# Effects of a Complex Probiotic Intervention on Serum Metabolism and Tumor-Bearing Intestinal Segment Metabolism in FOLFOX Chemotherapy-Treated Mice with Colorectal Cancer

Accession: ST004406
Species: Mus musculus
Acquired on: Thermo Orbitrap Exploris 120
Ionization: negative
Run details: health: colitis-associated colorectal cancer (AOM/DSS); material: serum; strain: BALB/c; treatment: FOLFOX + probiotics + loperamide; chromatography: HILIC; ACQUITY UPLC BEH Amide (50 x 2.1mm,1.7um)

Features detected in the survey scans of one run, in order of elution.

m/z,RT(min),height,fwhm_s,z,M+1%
865.647,1.83,1.8e5,5,-,-
544.315,1.84,1.4e6,5,1,29
538.350,1.84,1.2e6,5,1,24
506.323,1.84,9.8e5,5,1,33
1075.634,1.84,9.0e5,5,1,105
552.365,1.84,6.8e5,3,-,-
614.395,1.84,6.3e5,5,1,34
596.356,1.84,5.6e5,3,-,-
664.453,1.84,4.9e5,3,-,-
640.333,1.84,3.5e5,7,-,-
496.246,1.84,3.4e5,13,-,-
571.334,1.84,3.3e5,5,-,-
628.231,1.84,3.2e5,3,-,-
1047.637,1.84,3.1e5,5,-,-
182.012,1.84,2.6e5,3,-,-
147.029,1.84,2.3e5,9,-,-
932.598,1.84,2.2e5,5,-,-
515.238,1.84,2.1e5,3,-,-
116.972,1.84,2.0e5,5,-,-
889.698,1.84,2.0e5,6,-,-
1037.656,1.84,1.8e5,4,-,-
257.238,1.84,1.7e5,12,-,-
638.438,1.85,1.4e6,4,1,33
216.123,1.85,7.8e5,3,-,-
273.170,1.85,6.2e5,3,-,-
201.025,1.85,5.8e5,12,-,-
612.260,1.85,5.4e5,4,-,-
494.323,1.85,4.5e5,5,-,-
662.360,1.85,4.3e5,3,-,-
123.902,1.85,4.2e5,14,-,-
590.254,1.85,4.0e5,3,-,-
608.357,1.85,3.3e5,3,-,-
1013.655,1.85,3.3e5,3,-,-
1043.606,1.85,3.2e5,4,1,82
606.231,1.85,3.1e5,3,-,-
244.082,1.85,2.8e5,12,-,-
491.237,1.85,2.6e5,3,-,-
570.338,1.85,2.6e5,3,-,-
304.235,1.85,2.1e5,6,-,-
277.216,1.85,2.1e5,4,-,-
466.292,1.85,1.8e5,5,-,-
636.347,1.86,2.1e6,4,1,30
461.107,1.86,1.8e6,3,-,-
226.082,1.86,1.3e6,4,-,-
1019.607,1.86,1.1e6,3,1,59
660.347,1.86,9.7e5,4,1,34
282.251,1.86,8.1e5,85,-,-
151.006,1.86,7.9e5,3,-,-
280.235,1.86,7.8e5,86,-,-
262.059,1.86,6.6e5,4,-,-
588.259,1.86,6.4e5,3,-,-
636.419,1.86,6.1e5,4,1,43
598.370,1.86,5.7e5,5,-,-
576.329,1.86,5.7e5,3,-,-
676.321,1.86,5.5e5,3,-,-
959.643,1.86,5.5e5,4,-,-
904.563,1.86,5.0e5,3,1,48
158.060,1.86,4.8e5,20,-,-
604.234,1.86,4.3e5,3,-,-
628.279,1.86,4.3e5,3,-,-
636.303,1.86,4.1e5,3,-,-
217.061,1.86,4.0e5,8,-,-
757.389,1.86,3.8e5,3,-,-
517.254,1.86,2.6e5,9,-,-
588.360,1.86,2.4e5,5,-,-
321.073,1.86,2.3e5,11,-,-
161.081,1.86,1.9e5,3,-,-
817.577,1.86,1.7e5,5,-,-
652.321,1.87,8.8e5,3,1,32
277.082,1.87,8.3e5,3,-,-
612.302,1.87,7.5e5,3,-,-
155.001,1.87,6.8e5,6,-,-
995.607,1.87,6.7e5,3,-,-
659.511,1.87,5.8e5,4,-,-
781.435,1.87,5.3e5,3,-,-
286.103,1.87,5.2e5,3,-,-
537.329,1.87,4.9e5,3,-,-
712.332,1.87,3.3e5,3,-,-
172.957,1.87,2.5e5,5,-,-
179.032,1.87,2.0e5,3,-,-
1097.628,1.88,1.8e6,2,1,66
156.066,1.88,1.8e6,4,-,-
552.330,1.88,9.2e5,3,1,27
1145.677,1.88,9.1e5,3,1,65
708.347,1.88,8.7e5,3,-,-
1100.631,1.88,7.4e5,3,-,-
156.990,1.88,7.0e5,9,-,-
103.035,1.88,6.4e5,5,-,-
1124.644,1.88,6.3e5,4,-,-
724.322,1.88,4.4e5,3,-,-
528.285,1.88,4.1e5,3,-,-
235.973,1.88,3.9e5,11,-,-
599.370,1.88,3.6e5,3,-,-
327.232,1.88,3.5e5,14,-,-
450.298,1.88,3.1e5,3,-,-
1067.678,1.88,2.7e5,5,-,-
221.066,1.88,2.0e5,4,-,-
205.159,1.88,1.9e5,3,-,-
552.307,1.89,1.1e6,5,1,52
572.347,1.89,1.0e6,3,-,-
777.572,1.89,9.2e5,3,-,-
1125.649,1.89,8.1e5,3,-,-
1098.684,1.89,7.1e5,4,-,-
482.313,1.89,4.3e5,4,-,-
1056.662,1.89,4.2e5,2,-,-
1023.637,1.89,4.0e5,3,-,-
248.093,1.89,2.9e5,14,-,-
476.276,1.91,1.9e6,5,-,-
871.568,1.91,1.4e6,2,-,-
869.551,1.91,1.4e6,3,1,60
176.038,1.91,1.3e6,3,-,-
664.378,1.91,1.3e6,4,-,-
528.307,1.91,1.3e6,4,-,-
1101.653,1.91,1.2e6,2,-,-
437.265,1.91,1.1e6,5,-,-
98.024,1.91,9.4e5,20,-,-
594.375,1.91,6.4e5,5,-,-
1108.711,1.91,5.8e5,3,-,-
211.108,1.91,5.4e5,21,-,-
612.385,1.91,5.0e5,7,1,58
610.371,1.91,3.6e5,8,-,-
611.370,1.91,2.7e5,6,-,-
606.375,1.92,1.7e6,4,1,44
565.361,1.92,1.0e6,4,-,-
241.216,1.92,2.7e5,15,-,-
967.549,1.93,1.1e6,3,-,-
895.530,1.94,1.6e6,3,-,-
674.387,1.95,1.8e6,4,1,50
97.946,1.95,1.4e6,3,-,-
600.328,1.95,1.0e6,4,-,-
855.498,1.96,2.0e6,2,-,-
452.277,1.96,2.0e6,3,-,-
790.432,1.96,1.3e6,3,-,-
782.495,1.96,1.2e6,5,-,-
284.267,1.96,7.6e5,86,-,-
152.023,1.96,7.3e5,5,-,-
806.493,1.96,4.9e5,7,-,-
1063.689,1.97,1.8e6,3,-,-
576.330,1.97,1.5e6,4,1,25
409.234,1.97,1.2e6,5,1,20
566.346,1.97,1.2e6,3,-,-
494.322,1.97,8.5e5,3,-,-
119.298,1.97,7.2e5,3,-,-
297.096,1.97,6.6e5,3,-,-
811.528,1.97,5.9e5,5,-,-
214.108,1.97,5.6e5,10,-,-
103.035,1.97,5.3e5,6,-,-
660.348,1.97,4.4e5,3,-,-
210.016,1.97,3.6e5,4,-,-
116.631,1.98,1.7e6,3,-,-
116.743,1.98,9.4e5,3,-,-
138.587,1.98,8.9e5,3,-,-
138.838,1.98,2.6e5,3,-,-
389.289,1.98,2.5e5,5,-,-
831.500,1.99,1.5e6,3,1,55
84.712,1.99,7.6e5,3,-,-
1048.662,1.99,5.7e5,3,-,-
904.563,1.99,5.4e5,3,-,-
999.637,1.99,5.1e5,3,-,-
298.069,1.99,4.7e5,5,-,-
136.891,1.99,4.3e5,5,-,-
768.358,1.99,3.8e5,3,-,-
155.001,1.99,3.7e5,5,-,-
158.082,1.99,3.7e5,5,-,-
257.239,1.99,1.9e5,4,-,-
973.620,2.00,1.8e6,3,-,-
92.725,2.00,1.7e6,3,-,-
119.034,2.00,1.7e6,4,-,-
566.381,2.00,1.5e6,3,1,30
652.321,2.00,1.4e6,4,-,-
1030.482,2.00,1.2e6,3,1,56
568.394,2.00,7.3e5,3,-,-
498.261,2.00,6.8e5,2,-,-
253.216,2.00,5.8e5,85,-,-
87.045,2.00,5.6e5,5,-,-
109.040,2.00,4.8e5,5,-,-
135.031,2.00,4.1e5,4,-,-
75.008,2.00,4.0e5,2,-,-
297.242,2.00,2.6e5,21,-,-
300.066,2.00,2.5e5,4,-,-
535.152,2.02,2.0e6,3,1,20
303.049,2.02,1.9e6,6,-,-
807.499,2.02,1.7e6,3,1,43
825.399,2.02,1.6e6,3,1,45
466.293,2.02,1.5e6,3,1,26
748.387,2.02,1.4e6,3,-,-
395.099,2.02,1.2e6,3,-,-
494.359,2.02,1.1e6,3,-,-
217.002,2.02,1.1e6,5,-,-
186.113,2.02,6.0e5,3,-,-
305.046,2.02,5.5e5,5,-,-
151.061,2.02,4.2e5,3,-,-
394.103,2.02,4.0e5,3,-,-
123.902,2.02,3.1e5,5,-,-
106.041,2.02,2.9e5,3,-,-
365.049,2.02,2.3e5,3,-,-
134.865,2.02,1.8e5,3,-,-
88.040,2.02,1.8e5,7,-,-
295.227,2.02,1.8e5,10,-,-
971.607,2.03,2.0e6,3,1,55
330.068,2.03,1.8e6,5,-,-
947.606,2.03,1.5e6,3,1,51
745.360,2.03,8.9e5,2,-,-
570.339,2.03,8.4e5,3,-,-
325.088,2.03,8.4e5,5,-,-
582.341,2.03,7.3e5,5,-,-
810.524,2.03,6.9e5,7,-,-
571.129,2.03,4.3e5,3,-,-
1080.687,2.03,3.6e5,2,-,-
461.748,2.03,2.1e5,4,-,-
526.313,2.04,1.8e6,3,-,-
357.104,2.04,1.0e6,3,-,-
249.078,2.04,8.1e5,3,-,-
275.057,2.04,4.9e5,2,-,-
474.261,2.04,4.4e5,3,-,-
516.321,2.04,4.4e5,3,-,-
617.272,2.04,4.3e5,4,-,-
543.339,2.04,4.1e5,3,-,-
696.368,2.04,3.3e5,3,-,-
529.288,2.04,2.5e5,3,-,-
228.992,2.04,1.5e5,9,-,-
269.211,2.04,1.2e5,20,-,-
466.329,2.05,1.9e6,3,1,24
537.254,2.05,9.2e5,3,-,-
905.560,2.05,9.0e5,2,-,-
553.228,2.05,6.8e5,3,-,-
379.086,2.05,6.6e5,4,-,-
395.060,2.05,5.4e5,4,-,-
580.264,2.05,4.8e5,3,-,-
365.090,2.05,4.4e5,3,-,-
368.024,2.05,3.1e5,4,-,-
341.004,2.05,2.7e5,4,-,-
223.039,2.05,1.6e5,3,-,-
217.011,2.06,2.0e6,6,1,8
923.501,2.06,1.2e6,3,1,53
925.515,2.06,9.3e5,2,1,39
610.371,2.06,8.3e5,4,1,36
450.261,2.06,4.5e5,3,-,-
352.050,2.06,4.3e5,5,-,-
325.031,2.06,4.0e5,5,-,-
791.590,2.06,2.8e5,5,-,-
288.985,2.06,2.6e5,7,-,-
656.355,2.06,2.4e5,4,-,-
632.354,2.06,2.1e5,5,-,-
263.058,2.06,1.1e5,5,-,-
313.050,2.06,9.6e4,6,-,-
223.081,2.06,9.5e4,11,-,-
307.034,2.07,1.9e6,5,1,10
901.542,2.07,1.5e6,3,1,58
115.020,2.07,1.4e6,6,-,-
195.810,2.07,1.1e6,3,-,-
179.055,2.07,9.6e5,4,-,-
71.014,2.07,8.3e5,4,-,-
291.056,2.07,6.4e5,4,1,21
270.974,2.07,6.2e5,6,-,-
277.023,2.07,4.7e5,8,-,-
672.349,2.07,4.5e5,3,-,-
397.072,2.07,4.1e5,3,-,-
114.024,2.07,3.4e5,5,-,-
448.179,2.07,3.1e5,3,-,-
846.583,2.07,3.0e5,4,-,-
419.046,2.07,2.4e5,4,-,-
925.745,2.07,1.8e5,4,-,-
252.979,2.07,1.6e5,6,-,-
305.142,2.07,1.6e5,4,-,-
148.979,2.07,1.6e5,5,-,-
894.583,2.07,1.4e5,5,-,-
261.045,2.07,1.3e5,7,-,-
89.030,2.08,1.6e6,3,-,-
89.046,2.08,9.7e5,4,-,-
438.297,2.08,9.7e5,2,-,-
197.807,2.08,9.1e5,4,-,-
190.051,2.08,8.4e5,4,-,-
89.034,2.08,7.4e5,3,-,-
199.804,2.08,5.0e5,4,-,-
146.982,2.08,3.2e5,7,-,-
269.978,2.08,1.8e5,5,-,-
162.956,2.08,1.4e5,7,-,-
189.975,2.08,1.3e5,7,-,-
236.104,2.08,1.2e5,13,-,-
377.196,2.09,6.8e5,2,-,-
119.947,2.09,2.6e5,17,-,-
642.339,2.09,1.9e5,4,-,-
172.018,2.09,1.6e5,5,-,-
295.191,2.09,1.5e5,3,-,-
162.939,2.09,1.4e5,9,-,-
648.350,2.10,4.1e5,3,1,52
877.541,2.10,3.5e5,2,-,-
330.202,2.10,2.2e5,3,-,-
115.040,2.10,9.9e4,11,-,-
247.062,2.10,9.9e4,11,-,-
618.339,2.12,4.7e5,3,-,-
417.118,2.12,3.7e5,3,-,-
174.001,2.12,2.4e5,8,-,-
279.997,2.12,1.2e5,5,-,-
817.577,2.12,8.8e4,16,-,-
133.031,2.12,6.9e4,8,-,-
171.027,2.13,7.1e5,9,1,10
540.271,2.13,5.9e5,3,-,-
295.129,2.13,3.4e5,3,-,-
285.206,2.13,1.2e5,5,-,-
283.255,2.13,1.1e5,15,-,-
121.944,2.13,1.0e5,11,-,-
864.572,2.13,8.0e4,10,1,73
909.547,2.13,6.4e4,8,-,-
142.050,2.14,1.4e6,3,-,-
283.081,2.14,6.4e5,3,-,-
249.078,2.14,5.2e5,4,-,-
628.381,2.14,5.2e5,3,-,-
269.248,2.14,2.1e5,67,-,-
273.170,2.14,1.6e5,4,-,-
601.345,2.14,1.4e5,3,-,-
112.051,2.14,1.1e5,20,-,-
239.076,2.14,6.3e4,6,-,-
146.024,2.14,5.0e4,15,-,-
598.371,2.15,1.5e6,5,1,33
141.016,2.15,1.2e6,6,-,-
131.071,2.15,4.1e5,3,-,-
151.061,2.15,3.5e5,4,-,-
248.081,2.15,1.2e5,4,-,-
762.582,2.15,9.4e4,8,-,-
684.100,2.15,5.1e4,7,-,-
155.009,2.16,9.8e5,4,-,-
111.019,2.16,5.5e5,4,-,-
516.272,2.16,4.2e5,3,-,-
239.986,2.16,3.6e5,3,-,-
216.980,2.16,2.5e5,3,-,-
233.077,2.16,8.8e4,4,-,-
246.980,2.16,7.0e4,42,-,-
94.980,2.16,6.7e4,9,-,-
208.985,2.16,4.1e4,14,-,-
231.027,2.17,5.7e5,4,-,-
296.072,2.17,4.6e5,4,-,-
445.076,2.17,2.3e5,2,-,-
269.053,2.17,2.0e5,4,-,-
321.049,2.17,1.0e5,4,-,-
309.279,2.17,9.8e4,14,-,-
642.396,2.17,9.3e4,3,-,-
305.071,2.17,8.9e4,4,-,-
135.920,2.17,8.4e4,5,-,-
116.035,2.17,7.1e4,8,-,-
118.992,2.17,7.0e4,12,-,-
240.035,2.17,6.7e4,15,-,-
271.050,2.17,6.7e4,4,-,-
85.029,2.17,6.7e4,8,-,-
199.170,2.17,6.3e4,46,-,-
253.030,2.17,5.3e4,18,-,-
143.107,2.17,4.1e4,9,-,-
245.042,2.18,1.9e6,3,-,-
207.086,2.18,9.0e5,3,-,-
185.042,2.18,7.7e5,4,-,-
614.365,2.18,6.4e5,3,-,-
511.326,2.18,5.7e5,3,-,-
147.066,2.18,5.7e5,2,-,-
335.065,2.18,4.0e5,3,-,-
283.190,2.18,3.8e5,5,1,19
305.054,2.18,3.6e5,3,-,-
261.028,2.18,2.9e5,4,-,-
626.402,2.18,2.8e5,3,-,-
129.036,2.18,2.4e5,2,-,-
607.346,2.18,1.5e5,3,-,-
188.017,2.18,1.4e5,2,-,-
225.926,2.18,1.4e5,14,-,-
129.019,2.18,1.3e5,7,-,-
638.365,2.18,1.3e5,3,-,-
622.370,2.18,1.3e5,3,-,-
160.998,2.18,1.2e5,2,-,-
624.386,2.18,1.1e5,3,-,-
193.071,2.18,1.1e5,3,-,-
281.087,2.18,1.0e5,3,-,-
286.034,2.18,9.4e4,6,-,-
600.350,2.18,9.3e4,4,-,-
99.008,2.18,8.9e4,14,-,-
281.175,2.18,8.5e4,6,-,-
546.295,2.18,7.8e4,3,-,-
604.287,2.18,7.6e4,9,-,-
157.123,2.18,6.5e4,6,-,-
143.033,2.18,6.5e4,5,-,-
223.027,2.18,6.2e4,15,-,-
311.185,2.18,5.4e4,4,-,-
437.290,2.18,5.3e4,11,-,-
868.605,2.18,5.3e4,6,-,-
216.880,2.18,4.9e4,12,-,-
189.040,2.20,1.4e6,3,-,-
407.279,2.20,8.7e5,4,1,24
209.948,2.20,6.4e5,14,1,20
570.339,2.20,5.3e5,4,1,33
287.057,2.20,4.1e5,3,-,-
592.324,2.20,2.0e5,4,-,-
291.039,2.20,1.7e5,4,-,-
247.041,2.20,1.3e5,3,-,-
233.154,2.20,1.2e5,23,-,-
596.355,2.20,1.2e5,4,-,-
844.605,2.20,1.0e5,15,-,-
840.574,2.20,9.9e4,6,-,-
165.837,2.20,7.0e4,13,-,-
573.314,2.20,6.7e4,5,-,-
169.833,2.20,6.5e4,12,-,-
325.183,2.20,3.3e4,10,-,-
134.894,2.21,5.3e5,12,-,-
